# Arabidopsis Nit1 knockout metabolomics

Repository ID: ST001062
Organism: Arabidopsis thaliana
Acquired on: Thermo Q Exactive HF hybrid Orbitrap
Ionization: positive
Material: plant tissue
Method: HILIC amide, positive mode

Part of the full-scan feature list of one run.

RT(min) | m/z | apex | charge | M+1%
1.25 | 334.071 | 1.3e6 | - | -
1.26 | 160.076 | 4.4e6 | 1 | 12
1.26 | 117.091 | 4.4e6 | - | -
1.26 | 130.065 | 2.8e6 | - | -
1.27 | 792.563 | 5.1e6 | 1 | 51
1.28 | 226.180 | 8.2e6 | 1 | 13
1.28 | 144.982 | 2.9e6 | - | -
1.28 | 585.452 | 2.1e6 | 1 | 40
1.29 | 149.063 | 4.1e6 | 1 | 7
1.29 | 173.081 | 1.4e6 | 1 | 9
1.29 | 103.087 | 1.1e6 | - | -
1.31 | 191.082 | 1.6e6 | - | -
1.31 | 172.097 | 1.5e6 | - | -
1.31 | 236.114 | 1.1e6 | - | -
1.31 | 104.071 | 9.9e5 | - | -
1.32 | 88.076 | 3.7e6 | - | -
1.32 | 146.980 | 1.3e6 | 1 | 6
1.32 | 142.086 | 3.7e6 | 1 | 9
1.32 | 230.175 | 2.6e6 | 1 | 14
1.32 | 212.165 | 2.0e6 | 1 | 11
1.33 | 174.149 | 3.9e6 | 1 | 11
1.34 | 200.128 | 3.4e6 | - | -
1.34 | 374.064 | 2.8e6 | - | -
1.34 | 102.055 | 1.5e6 | - | -
1.35 | 198.149 | 1.8e6 | - | -
1.35 | 366.077 | 1.3e6 | - | -
1.36 | 114.055 | 4.4e6 | - | -
1.36 | 209.139 | 3.1e6 | - | -
1.36 | 135.048 | 2.0e6 | - | -
1.36 | 129.102 | 2.0e6 | - | -
1.36 | 165.112 | 1.8e6 | - | -
1.36 | 184.133 | 1.2e6 | - | -
1.36 | 306.098 | 8.4e6 | - | -
1.36 | 142.123 | 5.4e6 | 1 | 7
1.36 | 237.087 | 4.5e6 | - | -
1.36 | 102.128 | 4.4e6 | - | -
1.36 | 160.076 | 3.6e6 | 1 | 10
1.36 | 130.065 | 3.5e6 | - | -
1.36 | 294.029 | 2.8e6 | - | -
1.36 | 212.004 | 2.4e6 | - | -
1.36 | 124.112 | 2.3e6 | - | -
1.36 | 160.133 | 2.1e6 | - | -
1.36 | 118.065 | 2.0e6 | - | -
1.36 | 209.081 | 1.9e6 | - | -
1.36 | 229.155 | 1.9e6 | - | -
1.36 | 153.091 | 1.8e6 | - | -
1.36 | 152.107 | 1.8e6 | - | -
1.36 | 530.187 | 1.7e6 | - | -
1.36 | 125.096 | 1.6e6 | - | -
1.36 | 107.086 | 1.4e6 | - | -
1.36 | 252.073 | 1.3e6 | - | -
1.36 | 207.105 | 1.2e6 | - | -
1.36 | 177.102 | 1.1e6 | - | -
1.36 | 219.077 | 1.0e6 | - | -
1.36 | 182.081 | 9.9e5 | - | -
1.37 | 156.102 | 6.0e6 | - | -
1.37 | 174.113 | 3.6e6 | 1 | 7
1.37 | 335.161 | 3.3e6 | 1 | 18
1.37 | 266.034 | 3.1e6 | - | -
1.37 | 321.148 | 2.6e6 | - | -
1.37 | 116.071 | 2.0e6 | - | -
1.37 | 191.085 | 1.8e6 | - | -
1.37 | 128.107 | 1.4e6 | - | -
1.37 | 212.023 | 1.3e6 | - | -
1.37 | 139.076 | 1.3e6 | - | -
1.37 | 137.060 | 1.3e6 | - | -
1.37 | 111.055 | 1.1e6 | - | -
1.37 | 86.060 | 5.4e6 | - | -
1.37 | 130.050 | 3.4e6 | 1 | 4
1.37 | 159.113 | 2.7e6 | - | -
1.37 | 112.039 | 1.0e6 | - | -
1.38 | 760.513 | 8.5e6 | 1 | 44
1.38 | 610.214 | 8.1e6 | 1 | 33
1.38 | 573.488 | 5.3e6 | 1 | 43
1.38 | 762.528 | 4.6e6 | 1 | 44
1.38 | 192.077 | 3.4e6 | - | -
1.38 | 549.488 | 3.2e6 | 1 | 35
1.38 | 575.504 | 2.5e6 | 1 | 45
1.38 | 579.535 | 2.5e6 | 1 | 44
1.38 | 229.071 | 2.4e6 | - | -
1.38 | 743.487 | 2.1e6 | 1 | 45
1.38 | 593.187 | 1.8e6 | 1 | 31
1.38 | 764.543 | 1.8e6 | 1 | 44
1.38 | 351.108 | 1.6e6 | 1 | 25
1.38 | 264.108 | 1.5e6 | - | -
1.38 | 738.529 | 1.3e6 | 1 | 41
1.38 | 577.520 | 1.2e6 | 1 | 29
1.38 | 147.044 | 1.2e6 | - | -
1.38 | 194.067 | 1.2e6 | - | -
1.38 | 63.907 | 1.2e6 | - | -
1.38 | 91.054 | 1.1e6 | - | -
1.38 | 745.502 | 1.0e6 | 1 | 55
1.38 | 225.076 | 9.8e5 | - | -
1.38 | 768.576 | 9.7e5 | 1 | 42
1.39 | 207.065 | 7.3e6 | 1 | 12
1.39 | 256.176 | 7.1e6 | 1 | 10
1.39 | 300.202 | 6.9e6 | 1 | 13
1.39 | 212.150 | 3.7e6 | 1 | 8
1.39 | 374.145 | 2.1e6 | 1 | 19
1.39 | 283.175 | 1.5e6 | - | -
